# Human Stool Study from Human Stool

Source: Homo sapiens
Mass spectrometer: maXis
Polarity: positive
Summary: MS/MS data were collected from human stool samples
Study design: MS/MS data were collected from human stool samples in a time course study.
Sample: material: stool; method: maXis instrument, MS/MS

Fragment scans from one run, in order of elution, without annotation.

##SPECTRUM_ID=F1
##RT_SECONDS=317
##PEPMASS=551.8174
mass,norm. int.
302.1464,100
136.0749,58
539.3607,33
310.1844,26
303.1483,26
188.0693,24
197.1001,23
511.3631,21
205.0941,20
120.0799,15
173.1260,14
129.1015,13
512.3647,12
440.2926,12
$$$$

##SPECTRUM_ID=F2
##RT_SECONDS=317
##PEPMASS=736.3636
mass,norm. int.
171.1472,100
136.0748,94
199.1424,87
555.7627,66
159.0895,30
556.2648,27
369.1903,27
362.2065,24
120.0790,23
482.2414,21
256.1427,20
172.1503,20
284.1332,19
110.0695,19
$$$$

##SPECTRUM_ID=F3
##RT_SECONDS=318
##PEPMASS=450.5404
mass,norm. int.
430.3265,100
431.3293,40
128.0692,10
325.1497,8
432.3330,8
161.1298,7
273.2186,7
120.0811,5
156.0764,5
110.0706,5
326.1569,4
181.1040,4
129.0757,3
271.2145,3
$$$$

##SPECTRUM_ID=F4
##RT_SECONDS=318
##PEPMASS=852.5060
mass,norm. int.
852.5054,100
120.0823,1
850.4887,1
129.1013,1
217.1111,1
849.4943,1
223.1539,1
171.1098,1
110.0716,1
284.1272,1
133.0851,1
175.0945,1
199.1093,1
221.1442,1
$$$$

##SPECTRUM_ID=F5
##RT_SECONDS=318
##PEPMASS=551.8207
mass,norm. int.
302.1476,100
136.0759,60
303.1515,36
310.1850,29
440.2928,25
120.0792,25
539.3620,23
110.0712,21
197.1036,19
188.0705,17
205.0975,16
540.3740,15
129.1011,14
187.1115,13
$$$$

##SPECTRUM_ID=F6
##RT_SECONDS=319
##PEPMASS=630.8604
mass,norm. int.
187.1064,100
173.1287,20
129.1014,18
110.0718,15
120.0794,14
274.1397,11
201.1236,11
157.0954,11
188.1084,10
166.0858,9
591.3063,9
136.0768,8
282.1434,8
171.1090,8
$$$$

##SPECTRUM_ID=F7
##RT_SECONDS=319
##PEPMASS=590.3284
mass,norm. int.
343.1626,100
344.1696,69
468.2451,46
345.1778,38
209.1013,26
120.0807,23
469.2479,22
173.1281,20
470.2595,19
169.0972,14
110.0722,12
129.1038,12
322.1841,11
201.1214,10
$$$$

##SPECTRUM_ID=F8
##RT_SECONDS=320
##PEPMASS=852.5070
mass,norm. int.
852.5046,100
850.4772,3
525.2871,2
364.1645,2
849.4555,2
129.1049,2
237.1288,2
339.1990,2
180.1028,2
133.0867,2
413.2239,2
155.0718,2
201.1139,2
350.1943,2
$$$$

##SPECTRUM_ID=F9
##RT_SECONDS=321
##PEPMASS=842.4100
mass,norm. int.
217.1178,100
279.1154,59
251.1198,50
461.2202,41
364.1859,27
608.2891,22
626.2974,22
330.1800,21
392.1985,20
348.1360,19
495.2038,16
120.0813,16
609.2912,14
479.2298,14
$$$$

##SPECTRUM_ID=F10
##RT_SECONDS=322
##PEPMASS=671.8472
mass,norm. int.
136.0755,100
171.1481,84
199.1423,58
491.2484,44
256.1417,32
159.0912,28
491.7489,27
572.7780,24
284.1374,22
573.2815,17
125.0708,16
200.1444,14
129.1019,14
597.3103,13
$$$$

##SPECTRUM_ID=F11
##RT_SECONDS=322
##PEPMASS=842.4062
mass,norm. int.
217.1163,100
279.1145,55
251.1189,36
461.2190,30
608.2844,26
330.1808,23
348.1358,21
392.1961,20
495.2001,18
479.2285,15
364.1833,15
598.2985,14
120.0819,13
451.2216,12
$$$$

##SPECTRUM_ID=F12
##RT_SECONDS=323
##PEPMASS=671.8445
mass,norm. int.
136.0749,100
171.1469,84
199.1416,68
159.0890,54
129.1009,39
186.1211,35
284.1354,26
491.2439,26
491.7471,24
256.1405,24
120.0813,16
246.1790,15
572.7772,14
172.1520,13
$$$$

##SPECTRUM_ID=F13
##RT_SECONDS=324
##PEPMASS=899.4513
mass,norm. int.
899.4530,100
446.2551,85
897.4826,46
248.1560,41
129.1020,37
120.0795,30
896.0035,27
447.2518,26
195.0895,25
305.1584,24
249.1651,24
201.1071,23
357.2101,23
595.3268,22
$$$$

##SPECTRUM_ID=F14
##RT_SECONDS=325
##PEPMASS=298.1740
mass,norm. int.
285.1555,100
166.0839,86
213.1347,55
212.1269,50
272.1471,46
126.0918,46
180.0994,44
152.0680,40
211.1206,40
178.0847,38
225.1345,35
226.1421,26
124.0743,26
271.1404,25
$$$$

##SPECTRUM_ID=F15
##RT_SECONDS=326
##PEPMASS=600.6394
mass,norm. int.
472.2649,100
597.3478,89
471.2618,63
346.1799,54
347.1818,46
598.3494,35
473.2664,28
345.1749,25
348.1830,13
470.2588,11
120.0786,9
167.0867,5
209.1025,5
166.0845,5
$$$$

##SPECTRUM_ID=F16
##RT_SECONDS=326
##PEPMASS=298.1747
mass,norm. int.
285.1568,100
166.0853,82
213.1364,68
212.1281,48
211.1203,46
126.0902,43
225.1349,34
226.1437,32
271.1411,28
152.0692,27
180.0999,27
160.0752,26
198.1125,24
124.0761,22
$$$$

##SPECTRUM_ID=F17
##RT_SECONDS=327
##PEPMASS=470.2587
mass,norm. int.
180.1000,100
110.0703,62
120.0809,49
351.1279,47
129.1001,45
184.1059,40
136.0759,39
159.0949,36
156.0748,35
166.0805,34
237.1236,33
166.0596,31
304.1924,30
242.1634,30
$$$$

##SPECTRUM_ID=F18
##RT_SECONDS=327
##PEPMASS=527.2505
mass,norm. int.
237.1209,100
136.0737,63
235.1158,56
110.0700,31
238.1244,28
120.0794,27
285.1302,24
192.1010,24
174.0859,19
257.1362,19
382.1855,16
207.1191,15
166.0610,12
180.0991,12
$$$$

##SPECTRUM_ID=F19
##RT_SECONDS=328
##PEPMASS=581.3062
mass,norm. int.
209.1005,100
120.0800,91
322.1829,51
110.0710,39
169.0954,35
181.1063,29
192.0746,22
141.1008,20
129.1008,19
323.1875,15
210.1028,15
166.0596,14
205.1161,13
237.1307,12
$$$$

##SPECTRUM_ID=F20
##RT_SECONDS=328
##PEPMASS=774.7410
mass,norm. int.
209.1001,100
322.1838,46
129.1025,26
192.0731,21
110.0707,20
298.1362,20
323.1865,17
120.0808,17
181.1063,17
169.0962,15
136.0839,12
141.1003,12
166.0593,11
649.3108,10
$$$$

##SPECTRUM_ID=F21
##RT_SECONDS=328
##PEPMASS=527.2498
mass,norm. int.
237.1200,100
136.0754,47
110.0699,41
120.0815,27
285.1306,26
235.1157,25
201.1235,18
173.1286,17
129.1014,16
257.1377,14
382.1776,13
192.1023,13
400.1497,11
126.0900,11
$$$$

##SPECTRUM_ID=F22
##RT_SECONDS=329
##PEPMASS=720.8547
mass,norm. int.
217.1158,100
120.0814,31
129.1016,29
187.1069,23
110.0705,21
173.1282,21
218.1183,18
181.1028,12
235.1116,12
209.0986,12
201.0831,12
322.1801,11
274.1340,11
183.1111,11
$$$$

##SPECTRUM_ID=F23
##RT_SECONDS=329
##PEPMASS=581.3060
mass,norm. int.
209.1005,100
120.0796,89
322.1814,51
110.0706,50
181.1052,30
192.0754,30
169.0947,27
209.1349,21
490.2704,19
141.1005,18
121.0833,18
166.0588,17
226.1150,17
298.1347,16
$$$$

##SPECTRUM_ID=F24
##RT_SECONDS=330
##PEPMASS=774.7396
mass,norm. int.
209.0994,100
110.0693,57
322.1806,52
129.0989,32
244.1257,31
169.0943,30
210.1043,27
298.1369,27
187.1022,26
192.0733,23
120.0794,22
207.1138,21
546.2517,20
270.1412,19
$$$$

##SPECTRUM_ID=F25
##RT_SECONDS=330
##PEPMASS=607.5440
mass,norm. int.
120.0795,100
209.0994,80
136.0745,66
446.2498,34
248.1577,33
129.1010,32
181.1020,32
110.0699,31
466.1947,27
147.1088,25
192.0727,24
157.1330,23
280.1393,23
207.1118,21
$$$$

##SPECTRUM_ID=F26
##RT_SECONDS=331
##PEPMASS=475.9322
mass,norm. int.
173.1254,100
120.0801,75
129.1009,68
226.1174,45
244.1243,45
209.0912,24
180.1004,21
258.1546,20
136.0760,19
229.1088,18
174.1294,18
183.1111,16
186.1300,15
233.1604,14
$$$$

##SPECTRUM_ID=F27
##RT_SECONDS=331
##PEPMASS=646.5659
mass,norm. int.
136.0750,100
120.0797,96
110.0699,71
248.1573,54
446.2549,52
129.1007,50
622.2902,46
337.1943,38
209.1013,38
365.1904,37
522.2438,35
266.1217,35
180.1010,34
523.2267,32
$$$$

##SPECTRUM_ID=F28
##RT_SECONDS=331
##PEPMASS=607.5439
mass,norm. int.
120.0801,100
209.0994,77
136.0767,68
129.1010,68
156.0739,48
235.1171,47
192.0735,43
157.1313,41
159.0888,40
446.2507,39
129.0652,39
207.1088,39
171.1111,38
199.1044,36
$$$$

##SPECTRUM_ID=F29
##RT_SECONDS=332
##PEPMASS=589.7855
mass,norm. int.
343.1592,100
120.0802,97
344.1675,82
345.1758,55
446.2567,55
209.1011,54
470.2589,50
248.1549,43
136.0751,42
110.0722,38
300.1791,36
299.1341,35
468.2487,31
159.0904,31
$$$$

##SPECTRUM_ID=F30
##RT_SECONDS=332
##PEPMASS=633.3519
mass,norm. int.
129.1023,100
120.0784,60
372.1495,45
110.0699,23
244.1273,23
401.1292,22
617.3321,19
173.1285,19
485.2401,18
187.1069,18
180.0992,17
373.1544,17
158.1332,16
245.1849,16
$$$$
